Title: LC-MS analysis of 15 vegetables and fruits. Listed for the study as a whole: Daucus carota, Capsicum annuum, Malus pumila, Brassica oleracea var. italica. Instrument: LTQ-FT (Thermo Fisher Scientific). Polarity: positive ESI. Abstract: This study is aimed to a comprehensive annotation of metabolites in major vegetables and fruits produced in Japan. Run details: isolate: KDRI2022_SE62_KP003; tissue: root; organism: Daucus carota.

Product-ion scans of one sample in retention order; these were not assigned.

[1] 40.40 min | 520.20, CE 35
[184.94,311]
[189.06,352]
[209.29,278]
[230.13,352]
[240.88,278]
[254.16,303]
[261.32,287]
[291.26,264]
[304.05,775]
[312.01,443]
[335.50,334]
[346.29,393]
[347.21,402]
[348.33,426]
[362.22,783]
[363.26,906]
[380.58,6226]
[381.39,10000]
[385.29,494]
[396.22,1486]
[397.19,7305]
[406.38,421]
[414.22,1100]
[415.21,3477]
[423.10,440]
[433.35,741]
[457.72,343]
[459.31,255]
[475.16,549]
[484.20,2949]
[501.65,1035]
[502.30,4089]
[503.36,276]
[508.52,301]
[510.60,273]
[511.65,795]

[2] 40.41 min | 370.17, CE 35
[174.98,206]
[176.83,1681]
[231.53,226]
[235.08,330]
[279.29,218]
[282.96,460]
[295.20,367]
[297.20,288]
[317.29,596]
[328.10,930]
[335.10,10000]
[338.12,319]
[342.05,846]
[349.28,619]
[352.10,4753]
[352.91,9243]
[361.32,1792]
[362.35,243]

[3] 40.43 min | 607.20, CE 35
[187.04,912]
[265.22,1517]
[299.84,547]
[308.44,496]
[309.33,1329]
[323.18,3779]
[326.54,497]
[341.27,1864]
[344.15,10000]
[345.15,2349]
[347.26,549]
[358.45,1442]
[359.29,651]
[399.32,1475]
[400.29,1404]
[419.06,1715]
[442.16,1404]
[446.63,952]
[473.03,883]
[478.41,2273]
[486.54,1364]
[487.53,926]
[490.25,2883]
[495.75,837]
[503.91,2502]
[525.35,3042]
[548.21,2092]
[549.06,902]
[559.05,1255]
[562.37,723]
[566.05,7031]
[567.62,5103]
[571.31,1281]
[587.31,496]
[589.32,6855]
[594.92,837]

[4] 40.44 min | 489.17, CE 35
[160.92,1578]
[172.85,1453]
[201.09,1234]
[244.88,1677]
[256.93,1422]
[261.28,932]
[281.07,1322]
[291.21,1323]
[297.04,4751]
[299.16,1165]
[307.02,3984]
[308.17,1017]
[309.14,5903]
[311.20,10000]
[317.09,1940]
[327.05,5557]
[329.01,1050]
[336.24,1213]
[336.95,1875]
[342.15,3228]
[346.51,2311]
[357.09,2644]
[393.39,1600]
[401.28,2734]
[403.29,957]
[414.43,1449]
[415.43,1484]
[417.46,865]
[425.38,1721]
[427.42,1208]
[428.34,928]
[445.09,8472]
[455.23,1368]
[468.02,2148]
[471.23,5244]
[480.20,1538]

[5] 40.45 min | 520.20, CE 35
[194.05,340]
[227.21,340]
[244.09,395]
[276.21,319]
[279.15,1969]
[294.27,423]
[313.27,345]
[315.01,430]
[318.48,247]
[334.18,560]
[341.05,275]
[342.83,308]
[345.26,248]
[353.15,406]
[358.17,1017]
[362.71,581]
[363.32,400]
[366.26,251]
[379.20,329]
[380.26,2405]
[381.35,10000]
[396.28,1307]
[397.22,4451]
[400.67,358]
[406.42,455]
[415.12,4006]
[432.57,291]
[449.19,327]
[460.26,461]
[484.05,1628]
[485.33,383]
[489.33,335]
[501.70,1146]
[502.36,1764]
[503.18,287]
[504.74,554]

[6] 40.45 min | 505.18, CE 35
[150.05,870]
[169.10,414]
[177.09,580]
[178.09,468]
[178.96,586]
[194.96,10000]
[195.96,6460]
[196.99,4111]
[206.81,363]
[210.88,295]
[224.24,256]
[239.11,383]
[251.79,743]
[262.37,330]
[305.39,262]
[309.21,342]
[310.26,663]
[312.78,432]
[334.98,795]
[341.13,432]
[343.22,911]
[357.00,2213]
[358.07,4492]
[359.00,9683]
[375.68,269]
[418.69,266]
[426.76,315]
[433.14,341]
[447.39,402]
[459.25,3083]
[460.34,1209]
[468.76,409]
[486.09,604]
[487.12,1613]
[488.01,1823]
[495.60,577]

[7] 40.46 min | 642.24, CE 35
[199.06,608]
[216.76,1792]
[311.09,724]
[323.16,2108]
[341.19,10000]
[343.97,1904]
[358.94,1855]
[365.08,931]
[379.27,1453]
[387.14,758]
[395.25,728]
[399.00,1131]
[433.26,1774]
[438.21,1298]
[450.08,609]
[464.75,1798]
[472.69,1191]
[481.28,551]
[511.14,754]
[518.27,700]
[523.45,872]
[530.14,900]
[539.42,694]
[546.45,725]
[549.23,1819]
[551.75,1129]
[552.41,793]
[563.45,812]
[577.17,553]
[582.79,724]
[598.50,1087]
[602.83,2018]
[606.62,8677]
[607.27,6548]
[622.39,1185]
[624.53,1298]

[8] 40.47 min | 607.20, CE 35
[183.10,1279]
[187.08,5225]
[194.89,2776]
[211.08,1521]
[211.81,1823]
[217.49,1390]
[230.92,1713]
[300.86,1520]
[311.08,1522]
[323.37,3760]
[326.27,1592]
[333.14,1410]
[344.16,10000]
[344.81,1578]
[354.92,1075]
[359.28,4341]
[359.94,2074]
[378.34,1437]
[400.41,2734]
[418.16,1218]
[444.88,1066]
[458.90,1606]
[473.15,1974]
[474.23,3606]
[495.36,6475]
[500.17,1217]
[533.42,3171]
[547.40,2432]
[550.35,1729]
[553.22,2178]
[559.27,3982]
[565.78,3970]
[570.45,2629]
[587.25,2986]
[588.87,6357]
[589.47,2157]

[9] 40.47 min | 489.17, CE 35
[161.04,1898]
[162.07,434]
[163.12,471]
[184.97,1598]
[186.92,696]
[209.06,894]
[233.07,659]
[257.00,565]
[276.99,2357]
[293.01,603]
[297.13,1707]
[309.09,5464]
[311.08,10000]
[318.11,765]
[326.63,1412]
[327.35,1608]
[329.05,809]
[331.05,676]
[340.43,828]
[342.10,924]
[356.90,521]
[369.14,752]
[370.98,646]
[375.45,620]
[376.81,640]
[386.06,564]
[398.33,1072]
[407.38,1127]
[413.42,402]
[435.02,760]
[437.85,685]
[443.06,1265]
[444.24,514]
[445.19,1656]
[471.07,5781]
[480.49,1648]

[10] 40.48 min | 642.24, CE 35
[191.13,2065]
[216.78,754]
[281.83,777]
[287.14,748]
[291.24,851]
[296.39,720]
[316.37,721]
[321.05,1064]
[323.28,2438]
[337.21,950]
[340.97,5630]
[368.60,1210]
[456.17,706]
[464.52,777]
[476.57,834]
[480.10,1093]
[489.55,2009]
[503.90,1322]
[508.07,663]
[510.27,2098]
[519.34,998]
[528.58,1342]
[530.67,728]
[543.32,2917]
[545.76,1833]
[558.98,5728]
[575.15,1350]
[581.70,1007]
[589.34,790]
[595.42,4548]
[598.55,726]
[604.11,863]
[606.86,10000]
[623.79,1493]
[625.26,1499]
[632.92,1600]

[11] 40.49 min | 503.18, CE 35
[149.11,578]
[176.97,2177]
[178.02,457]
[179.10,500]
[195.11,9644]
[196.03,10000]
[197.06,3579]
[205.12,402]
[255.26,520]
[305.38,1199]
[307.05,1110]
[310.37,562]
[316.64,643]
[327.30,434]
[340.60,586]
[342.40,592]
[343.10,1044]
[357.21,2771]
[358.07,6182]
[359.07,7427]
[359.68,734]
[373.04,997]
[406.75,964]
[415.12,628]
[428.03,533]
[434.07,1606]
[442.93,993]
[449.09,1268]
[459.26,4678]
[459.98,2600]
[461.31,2037]
[467.17,531]
[487.22,2529]
[489.49,2717]
[490.84,1443]
[495.90,446]

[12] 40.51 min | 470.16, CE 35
[163.00,782]
[178.98,560]
[308.05,10000]
[341.08,211]
[363.16,290]
[434.19,818]
[452.09,2280]

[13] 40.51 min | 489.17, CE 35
[159.14,652]
[160.88,4026]
[163.03,2472]
[185.83,901]
[187.13,872]
[229.17,770]
[233.14,1027]
[260.51,1168]
[274.11,1404]
[277.15,904]
[293.18,1238]
[297.14,3303]
[304.12,1072]
[309.19,10000]
[311.21,8071]
[318.92,1819]
[327.09,1533]
[334.98,937]
[349.27,753]
[354.18,956]
[356.40,1259]
[358.07,1162]
[368.80,1102]
[372.33,666]
[374.53,685]
[420.09,840]
[425.31,640]
[428.91,1039]
[443.08,2152]
[445.29,3562]
[459.27,1031]
[465.44,609]
[467.10,578]
[471.20,7197]
[472.16,635]
[480.27,686]

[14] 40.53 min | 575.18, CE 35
[297.16,1805]
[309.16,2717]
[311.21,704]
[321.21,573]
[327.08,586]
[330.04,219]
[333.11,340]
[339.24,246]
[350.98,263]
[363.23,463]
[387.23,522]
[405.22,227]
[443.19,433]
[484.42,211]
[489.18,208]
[490.83,305]
[491.52,235]
[493.67,346]
[509.15,1204]
[527.07,1464]
[528.09,289]
[531.19,242]
[537.06,270]
[545.06,10000]
[556.18,395]
[557.16,1132]

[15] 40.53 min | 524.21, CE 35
[168.99,261]
[216.05,544]
[217.21,3032]
[221.18,398]
[227.29,272]
[243.05,731]
[257.93,361]
[270.93,447]
[274.97,214]
[279.19,532]
[280.28,237]
[288.84,310]
[309.29,534]
[311.14,1292]
[326.95,1862]
[331.12,10000]
[343.79,224]
[348.07,394]
[362.06,1582]
[379.01,1074]
[384.47,557]
[391.33,453]
[411.51,298]
[421.19,558]
[443.14,608]
[470.86,1364]
[481.56,396]
[488.07,711]
[488.88,1705]
[506.28,2612]
[507.19,3391]

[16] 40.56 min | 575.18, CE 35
[277.18,214]
[297.08,1046]
[309.15,1548]
[311.12,680]
[321.15,681]
[327.02,507]
[333.28,207]
[339.19,381]
[351.15,254]
[363.13,460]
[387.14,485]
[405.23,434]
[491.00,406]
[509.12,1251]
[521.13,230]
[527.05,1716]
[545.12,10000]
[557.22,597]

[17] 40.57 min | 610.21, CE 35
[297.07,423]
[309.23,384]
[321.22,238]
[326.84,618]
[526.98,519]
[545.04,4241]
[574.35,1256]
[574.98,10000]
[592.24,283]

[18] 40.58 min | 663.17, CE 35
[415.22,293]
[577.28,259]
[619.15,10000]
[645.15,3320]

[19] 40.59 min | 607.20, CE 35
[187.37,402]
[246.13,539]
[251.98,323]
[259.05,407]
[298.18,542]
[308.18,2534]
[324.27,323]
[348.13,401]
[366.40,410]
[388.39,696]
[397.22,1467]
[407.01,1791]
[409.21,1868]
[427.98,1037]
[461.30,679]
[468.44,376]
[480.51,429]
[485.30,561]
[516.43,829]
[519.22,1494]
[527.22,989]
[536.29,511]
[540.44,323]
[541.56,641]
[545.36,989]
[549.29,567]
[554.07,709]
[559.97,2788]
[560.70,907]
[564.31,535]
[565.47,2800]
[572.24,4387]
[589.68,10000]
[591.06,5117]
[598.93,669]
[607.37,589]

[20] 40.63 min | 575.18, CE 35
[297.13,1442]
[309.14,1859]
[311.13,707]
[321.11,740]
[327.01,450]
[333.25,267]
[339.07,457]
[351.15,336]
[363.21,327]
[387.13,426]
[405.05,307]
[491.10,304]
[509.12,1344]
[527.10,1431]
[539.06,246]
[545.05,10000]
[557.12,474]

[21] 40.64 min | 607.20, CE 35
[219.17,781]
[229.29,1232]
[308.12,739]
[310.19,1893]
[318.97,495]
[324.05,859]
[328.14,511]
[333.13,1108]
[353.89,1423]
[375.17,1923]
[378.95,705]
[389.04,1392]
[406.86,1153]
[417.61,1472]
[437.84,2173]
[441.32,3430]
[443.07,1171]
[459.64,3042]
[486.39,2452]
[487.37,1558]
[495.67,720]
[508.73,1393]
[519.30,576]
[522.53,2041]
[542.23,10000]
[543.89,1086]
[545.30,2411]
[546.30,638]
[548.16,3589]
[558.96,845]
[561.39,1759]
[564.32,4177]
[582.53,905]
[590.18,6523]
[591.43,2131]
[598.98,2335]

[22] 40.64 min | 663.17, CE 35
[577.26,449]
[619.14,10000]
[645.16,3342]

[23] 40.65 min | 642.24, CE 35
[191.01,2053]
[233.26,1897]
[323.95,752]
[341.72,3901]
[349.31,1068]
[378.42,916]
[379.38,1616]
[380.64,2177]
[387.49,815]
[398.60,798]
[401.72,891]
[415.27,1659]
[427.51,732]
[430.27,1010]
[431.15,1288]
[439.21,843]
[455.88,773]
[495.97,1287]
[499.70,729]
[510.20,1716]
[528.32,891]
[529.98,1171]
[538.77,2483]
[542.05,1311]
[543.40,3865]
[544.34,2124]
[554.30,1055]
[558.62,3279]
[559.83,10000]
[560.53,2286]
[563.32,1520]
[605.62,1052]
[607.79,6792]
[624.22,1008]
[625.44,7793]
[628.92,5781]

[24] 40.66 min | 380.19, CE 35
[162.70,239]
[169.89,523]
[185.16,313]
[186.08,256]
[195.26,621]
[210.09,500]
[213.09,362]
[218.33,266]
[219.13,381]
[233.00,348]
[233.98,429]
[236.19,452]
[258.22,867]
[266.19,896]
[267.78,740]
[272.06,468]
[276.09,3594]
[281.19,405]
[282.76,242]
[288.35,265]
[290.19,1401]
[299.03,1389]
[308.19,513]
[318.12,4512]
[321.05,310]
[334.11,966]
[335.05,1674]
[336.11,299]
[344.33,1235]
[345.32,726]
[348.09,2050]
[353.27,515]
[356.81,476]
[362.30,6938]
[363.03,10000]
[365.94,479]

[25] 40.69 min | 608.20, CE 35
[187.36,894]
[204.22,736]
[248.27,1364]
[249.09,737]
[336.40,1431]
[339.01,1683]
[342.39,2622]
[360.28,697]
[391.88,2050]
[416.18,628]
[423.11,1440]
[446.24,1133]
[463.15,1615]
[469.27,2668]
[477.90,3079]
[478.94,1519]
[486.65,3672]
[487.39,1467]
[492.29,2747]
[493.31,1699]
[519.20,775]
[543.33,3269]
[548.10,1163]
[552.38,2891]
[558.32,2126]
[563.86,894]
[571.83,973]
[578.43,1511]
[579.09,10000]
[586.99,6958]
[590.37,3425]
[591.25,4885]
[591.97,2737]
[593.30,2930]
[600.03,3586]
[600.75,1844]

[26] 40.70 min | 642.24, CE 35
[190.88,1918]
[197.21,802]
[244.21,1177]
[278.05,1096]
[292.27,2128]
[301.82,1037]
[335.01,1062]
[341.99,1259]
[353.78,1035]
[379.12,3362]
[380.17,1179]
[413.18,875]
[415.22,2915]
[439.05,1519]
[465.42,869]
[481.20,867]
[497.49,1725]
[502.97,897]
[512.93,2496]
[520.33,1036]
[530.28,947]
[538.38,2012]
[542.19,1233]
[543.04,1914]
[544.04,861]
[550.02,3313]
[556.20,1034]
[558.51,1399]
[559.36,7031]
[560.05,8276]
[560.80,972]
[590.02,1118]
[595.01,872]
[607.26,4751]
[607.91,10000]
[625.61,1351]

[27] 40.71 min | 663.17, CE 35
[415.10,312]
[577.13,280]
[619.18,10000]
[645.18,3308]

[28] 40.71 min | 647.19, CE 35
[399.24,822]
[467.21,217]
[561.33,592]
[585.26,884]
[603.21,10000]
[629.22,5864]

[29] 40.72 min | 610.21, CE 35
[297.06,240]
[309.19,255]
[311.11,295]
[327.03,211]
[509.08,477]
[527.14,403]
[545.08,4324]
[574.90,10000]

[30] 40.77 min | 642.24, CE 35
[242.07,1448]
[312.10,1112]
[322.44,804]
[323.16,1270]
[335.48,741]
[342.02,850]
[379.42,2786]
[380.17,1101]
[396.98,780]
[399.26,711]
[420.23,783]
[439.15,1149]
[480.61,685]
[481.35,685]
[496.31,1807]
[528.14,1863]
[538.47,1869]
[539.81,851]
[542.35,858]
[544.01,802]
[559.18,6357]
[560.03,9517]
[564.38,2302]
[569.48,1654]
[588.82,897]
[589.69,1226]
[597.14,2003]
[599.34,3677]
[604.27,859]
[607.07,4285]
[607.86,10000]
[608.87,3374]
[613.36,709]
[625.71,4907]
[626.45,888]
[634.04,2261]

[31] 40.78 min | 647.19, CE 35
[399.19,748]
[467.19,300]
[561.32,419]
[585.30,753]
[603.23,10000]
[629.20,5859]

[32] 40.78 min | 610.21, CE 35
[297.08,332]
[309.24,645]
[311.24,229]
[321.13,370]
[326.98,214]
[363.21,246]
[509.12,775]
[527.08,754]
[545.06,5981]
[574.53,4214]
[575.14,10000]

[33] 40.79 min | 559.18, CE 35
[189.03,602]
[191.04,1126]
[203.04,731]
[229.13,1320]
[243.21,560]
[257.06,1154]
[274.91,778]
[277.10,1520]
[291.05,691]
[295.06,1235]
[309.10,3301]
[311.04,4644]
[321.18,1527]
[323.11,2776]
[335.19,2307]
[337.19,594]
[347.13,966]
[351.18,865]
[353.13,1942]
[361.12,792]
[365.28,1337]
[377.21,714]
[379.06,1282]
[396.16,869]
[397.13,8120]
[401.24,1567]
[417.04,878]
[419.14,1267]
[437.09,1031]
[473.23,2162]
[497.22,552]
[505.24,945]
[514.55,1254]
[515.35,6987]
[523.21,4348]
[541.07,10000]

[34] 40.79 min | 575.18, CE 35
[296.98,1364]
[298.22,1095]
[309.15,1967]
[310.17,2041]
[311.14,1348]
[321.18,721]
[322.05,424]
[326.86,296]
[328.06,378]
[333.16,476]
[334.07,391]
[339.16,638]
[340.21,634]
[351.45,488]
[364.17,617]
[369.93,421]
[387.18,309]
[388.25,731]
[405.02,411]
[405.99,338]
[443.94,393]
[491.34,555]
[492.33,624]
[509.16,666]
[510.17,2015]
[523.75,369]
[527.11,1727]
[528.20,1523]
[531.31,518]
[540.19,381]
[545.02,8979]
[546.16,10000]
[547.71,271]
[557.23,1707]
[558.32,1505]
[559.25,604]

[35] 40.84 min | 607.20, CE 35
[230.88,289]
[232.96,856]
[244.83,303]
[291.10,547]
[311.14,776]
[321.33,341]
[323.17,939]
[335.20,289]
[341.37,388]
[379.54,408]
[392.39,399]
[413.96,458]
[418.11,599]
[421.17,687]
[435.27,262]
[443.25,551]
[469.12,271]
[496.58,282]
[510.76,459]
[518.44,270]
[521.31,291]
[528.50,339]
[531.39,269]
[535.08,986]
[540.14,309]
[541.28,339]
[553.30,3369]
[558.02,269]
[559.23,6782]
[562.24,374]
[564.38,697]
[571.16,6284]
[572.04,547]
[574.37,1365]
[589.21,10000]
[598.15,335]

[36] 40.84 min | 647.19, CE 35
[399.18,834]
[467.35,239]
[561.31,599]
[585.27,687]
[603.22,10000]
[629.21,5801]

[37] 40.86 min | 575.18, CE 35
[216.16,366]
[278.07,310]
[297.04,1224]
[298.07,845]
[309.16,1343]
[310.13,1953]
[311.15,536]
[321.07,358]
[322.11,980]
[328.11,261]
[333.34,282]
[334.21,445]
[339.28,370]
[340.42,312]
[351.07,409]
[352.21,429]
[369.16,275]
[406.26,337]
[490.75,610]
[492.11,687]
[503.36,286]
[509.13,886]
[510.10,601]
[512.96,280]
[515.36,269]
[527.09,1504]
[528.16,1858]
[531.19,723]
[532.13,419]
[539.11,499]
[545.03,7686]
[546.10,10000]
[557.17,1018]
[558.15,482]
[559.13,346]
[566.07,386]

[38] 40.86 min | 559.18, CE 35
[190.99,811]
[229.08,1129]
[232.89,531]
[257.06,708]
[277.22,539]
[279.19,507]
[291.26,549]
[297.13,476]
[309.11,3210]
[310.57,489]
[311.24,3040]
[323.24,1935]
[333.25,554]
[335.15,1655]
[347.30,906]
[351.10,1184]
[353.17,994]
[359.21,713]
[363.29,543]
[365.15,1554]
[377.14,744]
[379.04,1813]
[397.11,9434]
[398.16,1033]
[401.24,1283]
[419.18,1450]
[437.16,657]
[448.06,595]
[473.17,2834]
[505.22,836]
[513.18,749]
[515.32,10000]
[523.12,3430]
[540.45,1245]
[541.25,5356]
[543.90,605]

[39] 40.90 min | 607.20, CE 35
[197.15,610]
[229.12,845]
[258.67,379]
[291.13,1638]
[311.08,500]
[316.20,765]
[365.09,583]
[379.41,625]
[401.18,709]
[409.00,1692]
[421.15,651]
[426.40,384]
[475.08,440]
[478.44,1241]
[492.13,969]
[507.37,392]
[517.47,469]
[521.04,609]
[527.80,1562]
[540.61,706]
[541.32,512]
[553.03,1232]
[557.68,861]
[558.60,1866]
[559.37,2423]
[563.18,1864]
[565.55,406]
[569.83,1705]
[571.16,6357]
[574.63,1266]
[576.80,422]
[579.07,464]
[589.13,10000]
[596.29,407]
[596.94,1097]
[598.15,602]

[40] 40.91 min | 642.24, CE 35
[191.06,1720]
[229.04,227]
[233.10,1588]
[257.10,521]
[311.09,820]
[323.18,1802]
[326.23,344]
[341.03,1338]
[343.18,410]
[359.09,314]
[379.15,4575]
[382.93,222]
[391.15,531]
[393.42,228]
[396.94,352]
[478.20,247]
[508.78,275]
[512.29,219]
[523.21,564]
[542.32,579]
[556.81,443]
[558.02,2003]
[559.02,10000]
[571.15,250]
[588.97,2474]
[591.61,205]
[593.09,601]
[599.35,247]
[602.54,557]
[605.33,653]
[606.29,1876]
[606.97,7822]
[612.89,232]
[623.00,365]
